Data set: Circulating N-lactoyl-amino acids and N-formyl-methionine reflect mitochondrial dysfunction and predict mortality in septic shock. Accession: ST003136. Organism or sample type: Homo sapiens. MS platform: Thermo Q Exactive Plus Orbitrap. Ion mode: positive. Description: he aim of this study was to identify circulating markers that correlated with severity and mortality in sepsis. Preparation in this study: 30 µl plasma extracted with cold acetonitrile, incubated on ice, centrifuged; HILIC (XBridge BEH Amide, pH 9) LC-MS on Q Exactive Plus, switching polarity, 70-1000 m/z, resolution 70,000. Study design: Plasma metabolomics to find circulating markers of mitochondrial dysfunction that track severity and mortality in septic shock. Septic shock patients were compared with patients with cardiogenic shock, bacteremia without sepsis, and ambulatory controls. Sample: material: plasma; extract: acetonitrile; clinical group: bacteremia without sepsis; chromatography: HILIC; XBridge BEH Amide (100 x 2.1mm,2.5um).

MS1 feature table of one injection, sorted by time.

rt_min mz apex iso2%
2.08 151.097 6.1e5 -
2.08 143.118 4.0e5 -
2.08 186.126 2.1e5 -
2.08 168.123 1.8e5 -
2.08 79.021 1.2e5 -
2.08 167.118 5.3e4 -
2.08 133.086 5.0e4 -
2.08 627.534 4.5e4 -
2.08 213.116 4.1e4 -
2.10 243.182 9.8e5 -
2.10 230.186 5.4e5 -
2.10 780.456 7.5e4 -
2.10 147.055 7.5e4 -
2.10 227.139 7.3e4 -
2.10 129.052 6.8e4 -
2.10 137.063 6.5e4 -
2.10 138.066 3.9e4 -
2.12 80.049 4.8e5 -
2.12 173.129 1.2e5 -
2.12 97.040 6.7e4 -
2.12 167.082 5.2e4 -
2.12 880.590 4.4e4 -
2.12 564.359 3.8e4 -
2.14 289.096 7.5e5 5
2.14 244.191 1.6e5 -
2.14 226.180 1.4e5 -
2.14 100.112 1.4e5 -
2.14 341.252 7.4e4 -
2.14 250.094 6.9e4 -
2.14 506.361 6.8e4 -
2.14 209.117 6.6e4 -
2.14 659.290 5.9e4 -
2.14 478.197 5.7e4 -
2.14 225.061 5.6e4 -
2.14 592.469 4.4e4 -
2.14 333.144 3.9e4 -
2.16 495.965 4.0e4 -
2.20 104.071 5.1e5 -
2.20 480.345 3.4e5 -
2.20 75.055 1.5e5 -
2.20 251.128 1.4e5 -
2.20 150.055 1.1e5 -
2.20 194.104 1.1e5 -
2.20 123.047 1.0e5 -
2.20 365.255 7.2e4 -
2.20 135.047 4.7e4 -
2.20 153.074 4.5e4 -
2.20 109.101 4.1e4 -
2.20 194.093 4.0e4 -
2.20 197.001 3.8e4 -
2.22 169.097 9.7e5 -
2.22 74.096 9.4e5 -
2.22 307.202 3.9e5 -
2.22 340.248 3.3e5 -
2.22 428.069 2.7e5 -
2.22 570.356 2.4e5 -
2.22 330.264 2.3e5 -
2.22 167.074 2.0e5 -
2.22 658.287 1.4e5 -
2.22 164.074 1.4e5 -
2.22 154.063 1.4e5 -
2.22 173.078 1.1e5 -
2.22 574.317 1.0e5 -
2.22 124.083 9.6e4 -
2.22 200.128 6.9e4 -
2.22 502.330 6.1e4 -
2.22 181.170 5.5e4 -
2.22 500.351 5.4e4 -
2.22 462.202 5.4e4 -
2.22 417.356 5.3e4 -
2.22 198.113 5.0e4 -
2.22 567.324 4.8e4 -
2.22 464.313 4.6e4 -
2.22 220.060 4.5e4 -
2.22 479.331 4.4e4 -
2.22 549.375 3.8e4 -
2.22 538.387 3.8e4 -
2.22 410.290 3.7e4 -
2.24 510.355 7.1e5 -
2.24 116.071 6.9e5 -
2.24 130.159 4.9e5 -
2.24 124.897 1.3e5 -
2.24 126.895 1.0e5 -
2.24 528.308 7.2e4 -
2.24 622.228 6.5e4 -
2.24 620.230 6.4e4 -
2.24 414.321 6.3e4 -
2.24 211.108 6.2e4 -
2.24 202.144 5.0e4 -
2.24 484.330 4.9e4 -
2.24 581.411 4.3e4 -
2.24 101.035 4.2e4 -
2.24 877.803 4.1e4 -
2.24 167.107 4.1e4 -
2.24 484.365 4.1e4 -
2.24 279.102 3.7e4 -
2.26 86.096 2.2e5 -
2.26 412.306 7.1e4 -
2.26 167.056 5.3e4 -
2.26 217.107 3.7e4 -
